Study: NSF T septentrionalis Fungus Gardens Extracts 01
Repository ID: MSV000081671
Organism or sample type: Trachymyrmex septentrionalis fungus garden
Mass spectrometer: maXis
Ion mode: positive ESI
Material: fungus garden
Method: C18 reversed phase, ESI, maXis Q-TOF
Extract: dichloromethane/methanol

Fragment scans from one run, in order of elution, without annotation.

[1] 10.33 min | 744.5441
195.0003 (100)
223.0943 (63)
231.0998 (66)
237.2542 (62)
245.1158 (56)
251.0885 (112)
253.1057 (80)
269.0978 (78)
308.2875 (61)
339.2859 (69)
390.3097 (61)
487.3074 (62)
603.5378 (349)
604.5364 (271)
631.4050 (73)
633.4094 (56)
742.5198 (295)
744.5367 (999)

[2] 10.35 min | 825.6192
278.1278 (103)
288.1625 (207)
306.1687 (188)
316.1618 (95)
323.1979 (77)
332.1521 (126)
334.1635 (999)
335.1669 (237)
350.1611 (77)
352.1769 (703)
353.1808 (149)
474.3057 (100)
510.2831 (87)
529.3702 (129)
530.3707 (127)
622.3948 (99)
755.4986 (89)
770.5678 (77)

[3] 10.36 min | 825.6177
242.1554 (85)
260.1612 (98)
288.1545 (187)
306.1713 (110)
314.1391 (89)
316.1630 (147)
332.1548 (102)
334.1654 (999)
335.1724 (178)
350.1535 (87)
352.1763 (654)
353.1794 (175)
394.1614 (77)
435.2815 (81)
464.3044 (97)
473.3011 (138)
569.4263 (78)
661.4504 (76)

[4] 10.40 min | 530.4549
199.1509 (112)
214.1632 (117)
223.1144 (92)
247.2427 (114)
274.2374 (95)
284.1538 (83)
291.1023 (130)
292.2244 (176)
345.1465 (96)
358.2438 (99)
379.1789 (93)
402.2296 (252)
403.2521 (98)
430.2230 (390)
431.2311 (200)
475.2831 (84)
528.3593 (86)
530.4491 (999)

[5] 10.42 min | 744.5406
195.0024 (38)
251.0918 (165)
252.0941 (40)
308.1511 (131)
309.1513 (46)
411.1660 (34)
572.3907 (52)
576.2588 (63)
577.2612 (48)
603.5333 (108)
604.5352 (68)
632.4108 (29)
633.4208 (43)
684.5117 (89)
685.5198 (53)
686.5262 (28)
742.5171 (136)
744.5369 (999)

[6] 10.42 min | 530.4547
204.1033 (117)
250.0681 (166)
285.1459 (103)
311.3168 (109)
314.1052 (127)
330.2997 (121)
364.9321 (98)
365.2751 (114)
402.2276 (250)
403.2120 (127)
403.2422 (103)
404.1766 (106)
430.2218 (999)
432.2090 (221)
512.3412 (98)
527.3201 (100)
528.4788 (121)
530.4507 (824)

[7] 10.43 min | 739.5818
216.1340 (52)
218.1545 (73)
220.1358 (33)
234.1478 (42)
244.1317 (67)
251.0929 (359)
262.1422 (175)
272.1284 (82)
280.1548 (87)
288.1189 (47)
290.1404 (290)
291.1399 (45)
306.1338 (70)
308.1493 (769)
309.1481 (137)
324.1396 (34)
326.1610 (125)
737.4732 (999)

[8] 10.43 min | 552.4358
177.1683 (40)
205.1567 (24)
206.9994 (23)
235.2486 (27)
251.1660 (24)
282.2936 (28)
294.2148 (34)
300.2995 (26)
305.1132 (110)
306.1133 (48)
321.0694 (24)
355.0704 (81)
355.2275 (23)
387.1921 (64)
389.2783 (24)
504.3946 (28)
550.6287 (214)
552.4350 (999)

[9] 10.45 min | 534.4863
184.8949 (21)
196.0757 (22)
224.2363 (999)
224.2839 (21)
225.2402 (210)
226.2495 (33)
252.2686 (146)
253.0558 (32)
253.2722 (39)
265.2547 (20)
270.2444 (409)
271.2460 (54)
272.2539 (30)
282.2773 (77)
391.2063 (43)
403.3101 (23)
531.4647 (26)

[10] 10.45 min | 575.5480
205.1650 (164)
233.1521 (157)
263.1415 (157)
308.2975 (580)
309.2967 (208)
322.3094 (997)
323.3061 (299)
325.3218 (686)
326.3272 (452)
327.0679 (190)
339.3395 (999)
340.3466 (300)
391.2043 (246)
408.2616 (203)
411.1669 (273)
515.4078 (265)
573.4694 (328)
573.5145 (171)

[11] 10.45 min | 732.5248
173.1330 (580)
174.1325 (167)
197.0770 (138)
229.1852 (129)
250.1413 (144)
255.2099 (273)
265.2551 (186)
327.2311 (618)
328.2363 (219)
345.1803 (611)
397.3733 (162)
439.9525 (133)
477.3205 (148)
563.4927 (200)
589.5162 (999)
590.5164 (155)
591.5312 (299)
592.5441 (310)

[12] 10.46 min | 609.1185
241.1982 (82)
257.2280 (49)
275.1431 (56)
277.1052 (134)
277.1602 (53)
359.1624 (41)
378.1857 (51)
386.0709 (58)
414.1418 (111)
415.1388 (47)
442.1337 (999)
443.1397 (240)
444.1320 (77)
445.1326 (44)
445.4077 (38)
553.4266 (41)
606.3763 (44)
607.4059 (59)

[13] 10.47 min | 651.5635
192.1398 (231)
206.0999 (246)
216.1021 (129)
220.1005 (170)
236.1249 (182)
262.1074 (624)
264.1219 (999)
280.1157 (269)
282.1271 (135)
325.3089 (164)
333.2903 (175)
351.2979 (310)
352.2942 (136)
353.2848 (135)
369.3102 (145)
397.3397 (185)
649.4233 (218)
649.4599 (284)

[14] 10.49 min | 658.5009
225.0781 (37)
226.0787 (31)
237.1297 (19)
265.1278 (20)
358.3103 (22)
381.3861 (34)
388.2523 (29)
432.2395 (58)
433.2323 (38)
434.2503 (19)
501.3750 (19)
544.3584 (283)
545.3787 (35)
546.3774 (160)
547.3871 (59)
548.3921 (19)
656.4879 (452)
658.4971 (999)

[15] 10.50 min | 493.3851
182.1541 (24)
202.1075 (24)
269.1396 (290)
270.1413 (80)
271.1375 (31)
285.1354 (28)
307.1065 (33)
318.0677 (38)
323.2973 (29)
326.2531 (25)
356.2587 (34)
364.1782 (53)
381.2606 (999)
381.3140 (58)
382.2635 (291)
383.2663 (61)
491.3253 (28)
493.3846 (818)

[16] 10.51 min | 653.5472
190.1192 (92)
192.1368 (324)
207.1071 (60)
218.1167 (140)
220.0964 (209)
236.1271 (90)
262.1074 (376)
264.1226 (999)
265.1240 (128)
280.1194 (202)
282.1341 (283)
291.0092 (52)
333.2970 (53)
351.2996 (176)
369.3133 (201)
370.3184 (68)
432.2338 (55)
544.3616 (167)

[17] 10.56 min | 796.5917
186.0749 (601)
187.0787 (45)
204.0865 (999)
205.0876 (68)
217.1021 (31)
320.2289 (29)
349.6971 (30)
380.1749 (28)
536.3198 (34)
537.3225 (30)
538.3279 (33)
543.3614 (32)
575.5230 (35)
633.2925 (30)
792.5577 (261)
793.4849 (33)
793.5629 (209)
794.5718 (175)

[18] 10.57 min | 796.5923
175.1309 (22)
186.0767 (404)
187.0784 (113)
204.0869 (999)
205.0917 (46)
217.1068 (29)
257.2190 (22)
330.2535 (21)
536.2577 (22)
537.3260 (23)
575.4913 (27)
615.4788 (22)
620.4088 (22)
627.4415 (37)
792.5564 (105)
792.6077 (27)
793.5711 (100)
794.5704 (43)

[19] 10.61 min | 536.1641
213.1650 (53)
223.0642 (65)
225.0465 (102)
239.0970 (71)
281.0489 (141)
282.0535 (102)
282.2802 (250)
299.0613 (999)
299.3024 (71)
300.0630 (280)
301.0545 (145)
326.9809 (51)
344.9748 (172)
345.9698 (122)
346.9745 (62)
355.0591 (62)
359.0291 (142)
415.0336 (167)

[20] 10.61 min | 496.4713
176.1575 (81)
197.1660 (87)
202.1568 (61)
212.2387 (999)
213.2383 (195)
226.2539 (709)
227.2570 (173)
244.9968 (58)
258.2447 (53)
274.0887 (62)
285.2675 (73)
329.2039 (81)
352.7999 (78)
388.3489 (56)
397.0405 (71)
398.3366 (61)
420.3117 (79)
494.3235 (60)

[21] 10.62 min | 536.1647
223.0608 (167)
225.0477 (163)
238.2508 (928)
239.2605 (106)
251.0482 (147)
281.0508 (593)
281.3071 (106)
282.2769 (482)
283.0309 (139)
283.2773 (143)
284.2585 (224)
285.2605 (200)
299.0642 (999)
300.0625 (327)
301.0607 (195)
344.9758 (237)
359.0243 (148)
415.0341 (276)

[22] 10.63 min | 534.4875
221.0829 (107)
238.2553 (999)
239.2542 (240)
240.0937 (166)
251.0429 (76)
281.0472 (101)
282.2767 (139)
283.2879 (63)
284.2583 (470)
285.2606 (278)
299.0593 (508)
300.0663 (152)
344.9813 (145)
415.0197 (110)
416.0470 (102)
516.4165 (78)
531.4946 (142)
532.4841 (127)

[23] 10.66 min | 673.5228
177.0903 (332)
178.0889 (79)
193.1211 (336)
265.1769 (436)
266.1840 (50)
337.2322 (748)
338.2342 (129)
353.2643 (49)
359.3047 (98)
373.2841 (271)
374.2886 (172)
375.2854 (81)
377.3144 (290)
395.3266 (58)
425.3185 (110)
497.3921 (80)
498.3766 (71)
671.5312 (999)

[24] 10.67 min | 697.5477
231.1432 (55)
237.2292 (66)
245.2264 (93)
283.1631 (59)
375.1373 (76)
378.3026 (95)
399.2944 (423)
400.2994 (143)
530.2565 (272)
531.2507 (111)
567.3192 (101)
591.4052 (64)
608.3073 (57)
623.3787 (62)
679.4465 (119)
694.6005 (93)
695.4534 (79)
697.5435 (999)

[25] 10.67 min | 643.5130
177.0882 (803)
178.0930 (109)
191.1094 (120)
193.1166 (292)
209.1516 (154)
243.1761 (98)
265.1746 (88)
287.2388 (86)
337.2328 (999)
338.2350 (198)
353.2796 (114)
359.1170 (86)
487.4802 (115)
497.3826 (568)
498.3769 (172)
604.4312 (94)
610.0732 (105)
641.3992 (94)

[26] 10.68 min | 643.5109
177.0883 (524)
185.1278 (51)
187.1490 (64)
193.1196 (586)
211.1461 (54)
265.1693 (108)
337.2368 (999)
338.2320 (177)
350.3511 (52)
353.2685 (63)
408.3067 (79)
425.3837 (51)
442.2411 (58)
497.3818 (434)
498.3900 (125)
515.2697 (45)
640.4683 (48)
641.4652 (55)

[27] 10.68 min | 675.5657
177.0894 (454)
193.1180 (220)
203.1703 (209)
265.1806 (360)
267.1768 (212)
337.2354 (748)
338.2437 (188)
359.3016 (336)
374.2946 (262)
377.3142 (528)
378.3192 (306)
391.2936 (226)
497.3756 (312)
511.2564 (256)
567.3231 (282)
575.5035 (351)
672.5386 (674)
673.5453 (999)

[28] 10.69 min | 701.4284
219.2070 (92)
236.1152 (98)
299.0652 (165)
321.2411 (117)
355.0682 (124)
400.3049 (136)
514.3010 (101)
557.4474 (181)
568.3428 (99)
589.4955 (92)
624.3971 (99)
670.5032 (335)
670.5779 (111)
671.5018 (196)
685.5320 (92)
698.6134 (107)
699.5598 (154)
701.4316 (999)

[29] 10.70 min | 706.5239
293.2072 (163)
361.0271 (187)
370.1155 (156)
378.3025 (261)
391.2876 (155)
418.2596 (191)
474.3139 (150)
564.5049 (220)
670.5013 (221)
671.4955 (379)
691.4740 (235)
692.4845 (307)
703.4319 (299)
703.5753 (386)
704.5573 (349)
704.6971 (153)
704.9698 (149)
706.5225 (999)

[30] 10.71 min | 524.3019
167.9894 (163)
175.1467 (117)
187.1534 (128)
189.1257 (261)
203.1802 (169)
226.2458 (147)
238.2542 (196)
256.2333 (141)
300.0544 (119)
303.2880 (117)
313.1604 (120)
356.1114 (999)
357.1250 (371)
401.2865 (125)
461.4694 (119)
508.4196 (131)
522.5851 (119)
522.7853 (119)

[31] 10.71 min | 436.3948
167.9968 (77)
206.0945 (35)
209.1087 (60)
247.2248 (66)
275.2371 (66)
277.1407 (70)
284.0838 (54)
310.2077 (53)
322.2565 (62)
336.2611 (94)
357.1445 (61)
369.2593 (35)
416.2427 (81)
434.2527 (153)
436.3935 (999)

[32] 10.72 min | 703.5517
239.2292 (108)
285.0097 (219)
294.2839 (164)
300.0594 (129)
322.2521 (121)
361.0201 (110)
372.2562 (200)
392.2991 (123)
401.1715 (115)
477.1549 (142)
563.4995 (289)
589.4658 (115)
594.4008 (409)
670.5002 (297)
671.4962 (136)
700.5785 (220)
701.4265 (415)
703.5616 (999)

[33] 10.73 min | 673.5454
189.1603 (210)
193.1185 (410)
199.1643 (164)
203.0633 (152)
221.1198 (152)
239.1728 (150)
319.1134 (176)
353.2609 (214)
359.2728 (179)
391.2840 (157)
467.3050 (196)
497.3824 (152)
559.4652 (241)
562.4014 (177)
655.5359 (172)
671.5394 (520)
671.6351 (177)
673.5499 (999)

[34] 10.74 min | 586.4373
362.1872 (54)
416.2114 (25)
418.2494 (276)
419.2468 (100)
474.3127 (999)
475.3130 (292)
476.3211 (62)
530.3782 (247)
531.3772 (110)

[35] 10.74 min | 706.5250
181.0557 (125)
357.0638 (201)
358.0655 (162)
362.1973 (190)
474.3104 (242)
475.3241 (214)
477.3584 (129)
482.2686 (249)
492.3292 (130)
530.3740 (303)
563.4996 (203)
589.4775 (169)
594.4021 (471)
671.5032 (236)
685.5392 (174)
703.5536 (813)
704.5668 (230)
706.5258 (999)

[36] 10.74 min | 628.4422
227.0184 (38)
299.0654 (49)
306.2808 (61)
322.2067 (63)
343.2493 (50)
355.1061 (39)
362.3103 (37)
447.2958 (59)
510.3837 (35)
525.8572 (47)
530.3792 (35)
540.2181 (35)
568.4660 (43)
609.4263 (61)
625.5450 (44)
626.4197 (45)
626.6038 (44)
628.4415 (999)

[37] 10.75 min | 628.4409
202.1855 (200)
266.9992 (327)
285.0083 (193)
309.2975 (270)
313.1993 (217)
355.0676 (233)
367.3524 (188)
369.3414 (294)
378.3457 (330)
390.2638 (173)
530.6093 (238)
563.3760 (233)
566.4451 (246)
572.3890 (195)
587.4352 (181)
603.4000 (209)
625.4298 (168)
628.4460 (999)

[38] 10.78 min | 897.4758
175.1456 (54)
235.1387 (60)
353.1767 (53)
415.1769 (104)
416.1901 (68)
471.2363 (64)
472.2373 (56)
563.2261 (999)
564.2334 (330)
565.2506 (99)
619.2916 (550)
620.2856 (118)
675.3475 (368)
676.3519 (155)
712.2738 (48)
732.4235 (80)
767.3484 (87)
879.7242 (65)

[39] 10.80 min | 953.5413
295.1126 (109)
415.1776 (406)
471.2336 (246)
528.3147 (114)
563.2299 (677)
564.2228 (723)
565.2415 (248)
619.2878 (999)
620.2880 (227)
621.2960 (129)
622.2952 (120)
675.3652 (623)
676.3683 (284)
731.4237 (491)
732.4150 (120)
733.4326 (172)
823.4423 (120)
943.5784 (163)

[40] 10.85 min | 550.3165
167.9958 (196)
193.0139 (450)
194.0162 (224)
215.0493 (545)
224.0182 (171)
224.2353 (999)
225.2465 (234)
251.0542 (264)
252.2685 (288)
257.1711 (203)
270.2434 (627)
296.3001 (196)
305.1393 (676)
324.1600 (182)
409.2920 (192)
414.1873 (213)
449.2446 (175)
548.4051 (171)

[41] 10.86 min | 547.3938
179.1242 (196)
193.0137 (609)
193.1970 (205)
208.2163 (187)
224.2361 (591)
225.2353 (201)
226.2572 (145)
232.1259 (145)
235.0950 (155)
252.2757 (320)
271.2461 (154)
285.2677 (145)
305.1395 (999)
306.1376 (320)
323.1377 (152)
390.2330 (183)
502.4085 (221)
526.4208 (143)

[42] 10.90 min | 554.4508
164.0712 (20)
215.0491 (16)
216.9796 (18)
219.0020 (24)
223.0685 (17)
226.2548 (16)
249.1488 (18)
285.0073 (17)
355.0704 (17)
362.2117 (18)
405.1791 (15)
428.2573 (15)
435.2939 (18)
483.1210 (21)
492.2791 (16)
551.6652 (22)
552.5439 (30)
554.4503 (999)

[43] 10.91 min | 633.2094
187.1186 (171)
243.1710 (186)
259.1444 (96)
271.2415 (81)
340.0785 (329)
354.0952 (403)
396.1476 (306)
397.1403 (74)
410.1527 (325)
411.1677 (87)
412.1474 (100)
466.2217 (999)
467.2241 (266)
468.2370 (69)
469.2403 (75)
614.5428 (73)
630.5554 (89)
633.2114 (204)

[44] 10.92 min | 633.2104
187.1127 (138)
203.0894 (69)
229.1602 (100)
243.1732 (129)
259.1600 (71)
299.2377 (65)
340.0840 (233)
354.0987 (554)
355.1005 (134)
356.0925 (82)
396.1427 (516)
397.1520 (117)
410.1604 (356)
411.1628 (92)
466.2237 (999)
467.2303 (458)
468.2202 (130)
633.2136 (352)

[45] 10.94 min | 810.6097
186.0776 (443)
204.0862 (999)
207.2113 (77)
218.1976 (87)
259.2424 (57)
418.3272 (61)
552.3392 (55)
576.4895 (68)
580.4597 (62)
616.3719 (58)
646.5052 (58)
720.4977 (59)
747.5113 (62)
792.7374 (82)
806.5790 (208)
807.5704 (261)
807.8145 (76)
808.5850 (402)

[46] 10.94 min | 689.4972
181.0826 (46)
205.1960 (54)
221.0487 (42)
223.0698 (67)
239.0531 (94)
250.2215 (44)
336.1470 (56)
338.2402 (54)
383.3008 (86)
433.2217 (39)
465.2446 (156)
577.3687 (481)
578.3704 (88)
629.5248 (40)
672.3975 (40)
686.4285 (55)
687.5536 (52)
689.4952 (999)

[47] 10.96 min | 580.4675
188.1582 (37)
208.0304 (45)
231.2110 (22)
243.1739 (31)
287.1762 (46)
305.0418 (39)
337.2418 (44)
343.8103 (17)
355.2675 (48)
365.3166 (35)
373.3215 (38)
491.3998 (33)
492.4018 (29)
498.4305 (21)
504.5271 (30)
577.3429 (41)
578.4020 (20)
580.4680 (999)

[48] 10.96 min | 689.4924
167.9899 (38)
195.0783 (57)
221.0489 (58)
223.0598 (51)
239.0645 (55)
240.0599 (41)
259.0677 (41)
377.3273 (58)
395.3265 (39)
465.2424 (52)
466.2482 (44)
528.4180 (52)
551.5013 (47)
575.5191 (37)
577.3753 (168)
578.3680 (73)
579.3691 (82)
689.4941 (999)

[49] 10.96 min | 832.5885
315.1717 (46)
393.2817 (47)
395.0163 (79)
514.1608 (59)
527.3931 (60)
536.3218 (69)
550.3331 (92)
550.3695 (46)
564.3403 (101)
578.3912 (46)
662.4269 (51)
737.3560 (53)
771.4520 (48)
818.3972 (47)
829.6327 (51)
829.8242 (46)
830.5361 (48)
832.5911 (999)

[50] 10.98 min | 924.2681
223.0623 (93)
225.0396 (79)
281.0508 (103)
299.0632 (258)
300.0620 (79)
341.0167 (125)
355.0688 (999)
356.0666 (301)
357.0707 (111)
359.0268 (414)
360.0281 (107)
371.1011 (265)
372.0991 (76)
373.0893 (148)
429.0863 (345)
430.0877 (144)
431.0869 (69)
922.0098 (491)

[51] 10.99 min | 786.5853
186.0770 (35)
204.0913 (41)
235.1056 (50)
247.1678 (58)
279.0847 (62)
316.2068 (35)
325.1799 (44)
351.2098 (38)
355.1697 (87)
369.2116 (35)
672.4648 (37)
674.4590 (69)
675.4576 (40)
727.5427 (35)
783.5157 (38)
784.5754 (125)
784.7421 (38)
786.5835 (999)

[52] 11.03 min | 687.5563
179.0663 (62)
195.0661 (131)
197.0845 (153)
221.0425 (416)
222.0475 (129)
223.0587 (387)
239.0523 (266)
241.0710 (999)
242.0748 (194)
257.0646 (64)
352.3045 (61)
373.2837 (419)
447.2378 (100)
577.3735 (351)
579.3798 (103)
627.4912 (141)
685.4399 (215)
685.5452 (810)

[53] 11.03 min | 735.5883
228.0663 (141)
238.2241 (133)
256.2112 (169)
280.1357 (196)
391.2589 (752)
392.2610 (263)
409.2697 (328)
411.2676 (149)
474.3901 (141)
493.3964 (138)
497.2750 (999)
498.2785 (338)
521.3918 (667)
539.4282 (174)
651.5270 (187)
695.5316 (212)
733.4450 (309)
735.5828 (272)

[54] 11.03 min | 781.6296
194.1072 (192)
244.1334 (401)
246.1512 (560)
274.1431 (214)
275.1484 (140)
290.1420 (699)
291.1398 (189)
292.1606 (231)
298.0840 (134)
318.1405 (430)
319.1425 (280)
336.1451 (999)
339.1691 (147)
340.2065 (133)
354.1635 (156)
521.1022 (143)
611.6422 (137)
741.4753 (136)

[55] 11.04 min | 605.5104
195.1140 (134)
303.2268 (163)
321.2397 (103)
322.3121 (642)
323.1945 (115)
323.3035 (152)
325.2911 (123)
336.3318 (766)
337.3311 (150)
339.3360 (999)
341.3408 (107)
353.3521 (894)
354.3536 (250)
355.3602 (93)
361.3022 (96)
367.2872 (174)
603.4646 (148)
605.5121 (612)

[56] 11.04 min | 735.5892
205.1342 (135)
236.0262 (155)
279.1319 (338)
280.1173 (144)
297.1378 (129)
387.2086 (144)
391.2590 (999)
392.2575 (651)
409.2845 (129)
410.2755 (197)
442.8744 (133)
493.3878 (137)
497.2780 (180)
522.3925 (236)
549.4849 (135)
652.5271 (219)
733.4520 (229)
735.5905 (316)

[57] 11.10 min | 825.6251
186.0792 (514)
186.1013 (139)
204.0871 (999)
221.9794 (151)
278.1244 (110)
286.0092 (144)
346.1343 (129)
382.2049 (132)
523.0333 (115)
541.4189 (166)
621.9913 (123)
636.5633 (123)
689.9760 (183)
820.5898 (173)
821.6208 (656)
822.5325 (123)
822.5956 (684)
823.6007 (420)

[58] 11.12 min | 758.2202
225.0409 (127)
239.0958 (346)
281.0537 (254)
299.0606 (999)
300.0613 (308)
341.0263 (159)
342.0183 (180)
344.9717 (175)
355.0681 (342)
359.0283 (753)
360.0312 (356)
361.0199 (128)
415.0337 (636)
416.0330 (307)
417.0313 (147)
429.0844 (171)
431.0866 (191)
503.1073 (161)

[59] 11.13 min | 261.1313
176.8592 (102)
184.0985 (85)
259.1139 (73)
261.1314 (999)

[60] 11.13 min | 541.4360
199.1870 (71)
205.1241 (71)
224.1530 (54)
261.1216 (368)
275.9700 (61)
303.2714 (67)
309.3275 (48)
319.3142 (87)
394.3594 (52)
401.2801 (934)
402.2805 (89)
403.2782 (52)
420.2977 (56)
484.2456 (76)
511.3088 (57)
539.4052 (93)
539.5353 (51)
541.4403 (999)

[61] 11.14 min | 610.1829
225.0491 (216)
239.0976 (903)
240.0986 (182)
247.2044 (185)
266.9984 (426)
281.0516 (526)
285.0114 (715)
287.0345 (233)
299.0606 (996)
300.0603 (219)
303.0241 (277)
355.0720 (999)
356.0723 (847)
357.0522 (184)
357.0714 (201)
358.0716 (228)
400.9814 (342)
418.9904 (379)

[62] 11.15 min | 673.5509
203.1862 (133)
241.1898 (117)
337.1220 (199)
373.2766 (114)
397.3459 (156)
460.2048 (117)
461.2153 (111)
504.1719 (122)
517.4527 (100)
518.3925 (147)
559.4774 (245)
563.4288 (93)
564.3245 (100)
616.5078 (110)
656.5314 (93)
670.4302 (108)
671.0997 (124)
673.5468 (999)

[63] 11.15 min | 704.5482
190.1179 (376)
253.0611 (255)
281.1379 (207)
286.1530 (276)
287.1489 (295)
299.0663 (297)
304.1578 (228)
306.0165 (176)
322.1668 (999)
359.0340 (184)
391.2908 (307)
416.2764 (219)
434.2860 (918)
552.3698 (188)
563.4986 (393)
589.4652 (255)
639.9894 (194)
702.5235 (180)

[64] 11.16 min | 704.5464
190.1257 (293)
261.1868 (278)
263.1282 (306)
276.1564 (433)
286.1463 (495)
304.1577 (736)
305.1708 (181)
322.1660 (719)
323.1689 (193)
350.1595 (515)
355.0666 (335)
434.2942 (999)
435.2926 (246)
462.2790 (468)
589.4819 (639)
592.4452 (200)
640.4890 (181)
704.5450 (809)

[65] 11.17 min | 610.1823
221.0856 (109)
239.0945 (398)
267.0006 (155)
281.0506 (149)
285.0095 (497)
286.0096 (113)
287.0076 (97)
299.0607 (536)
303.0187 (109)
355.0688 (999)
356.0696 (399)
357.0673 (226)
373.0798 (94)
400.9835 (144)
401.9825 (99)
415.0363 (117)
418.9968 (237)
419.9923 (107)

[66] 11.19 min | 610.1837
221.0851 (142)
239.0948 (374)
267.0014 (107)
268.9797 (76)
281.0488 (124)
285.0079 (526)
286.0085 (130)
287.0060 (77)
299.0620 (507)
300.0632 (101)
344.9761 (112)
355.0707 (999)
356.0707 (333)
357.0656 (128)
400.9854 (187)
415.0351 (117)
418.9957 (229)
419.9951 (106)

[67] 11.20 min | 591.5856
211.1573 (146)
246.9903 (131)
283.2633 (126)
300.0601 (151)
309.1171 (457)
310.3117 (283)
311.3102 (333)
327.2230 (281)
327.3390 (553)
328.3503 (227)
336.3264 (752)
337.3248 (135)
353.3520 (999)
387.1448 (167)
449.2756 (133)
533.3956 (128)
588.5510 (248)
589.4329 (749)

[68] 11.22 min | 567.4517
175.0150 (672)
220.2069 (110)
231.0754 (999)
232.0800 (243)
249.1054 (144)
249.1645 (75)
269.2428 (92)
282.2903 (135)
283.2848 (96)
299.3021 (99)
310.3063 (363)
317.1772 (110)
327.3370 (212)
359.0346 (96)
374.1201 (159)
431.3097 (113)
564.5276 (91)
565.5237 (113)

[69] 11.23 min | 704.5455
245.1147 (184)
258.1488 (122)
286.1427 (732)
288.1527 (121)
299.0574 (158)
304.1515 (501)
322.1656 (999)
323.1734 (279)
350.1621 (541)
351.1601 (165)
355.0696 (166)
416.2787 (140)
434.2921 (491)
435.2854 (127)
462.2865 (649)
546.4123 (208)
592.4172 (156)
704.5497 (543)

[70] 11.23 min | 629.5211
193.1670 (43)
209.0070 (36)
224.0667 (48)
231.0842 (59)
268.9956 (48)
294.1817 (35)
310.1618 (44)
333.2925 (60)
351.3008 (46)
369.3116 (53)
373.2865 (201)
374.2806 (73)
396.3125 (36)
563.2876 (35)
568.4569 (38)
612.6024 (41)
627.4068 (43)
629.5224 (999)

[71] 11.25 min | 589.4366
174.0115 (145)
253.0512 (162)
255.8353 (101)
274.9803 (98)
287.0802 (119)
309.1174 (352)
310.3052 (188)
327.3395 (222)
328.3393 (102)
336.3167 (123)
353.3555 (416)
387.0734 (101)
449.2856 (467)
450.2781 (158)
475.3810 (101)
587.4660 (169)
587.5384 (236)
589.4319 (999)

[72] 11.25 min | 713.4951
194.9958 (60)
211.1463 (74)
220.1062 (61)
235.1088 (54)
252.0673 (65)
264.2827 (75)
271.1167 (56)
283.2755 (66)
297.2201 (73)
417.3012 (75)
595.9536 (90)
601.4756 (99)
623.3768 (59)
655.5377 (999)
656.5384 (441)
657.5341 (90)
657.5653 (112)
711.4742 (68)

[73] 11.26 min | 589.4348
187.1516 (108)
198.0234 (103)
228.1471 (126)
283.2615 (168)
309.1239 (292)
310.3066 (416)
311.1616 (79)
327.3331 (102)
353.3510 (117)
442.3282 (85)
449.2792 (827)
450.3083 (98)
530.0304 (88)
546.4777 (78)
571.3906 (80)
587.3696 (96)
587.5436 (230)
589.4410 (999)

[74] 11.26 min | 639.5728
310.1761 (67)
317.2126 (68)
323.2827 (145)
340.2762 (65)
341.2887 (79)
343.2324 (63)
351.2923 (66)
363.2170 (66)
367.2938 (85)
450.2975 (64)
494.9626 (57)
500.2708 (60)
523.4539 (85)
555.4439 (64)
556.8118 (70)
636.4375 (62)
637.6298 (70)
639.5811 (999)
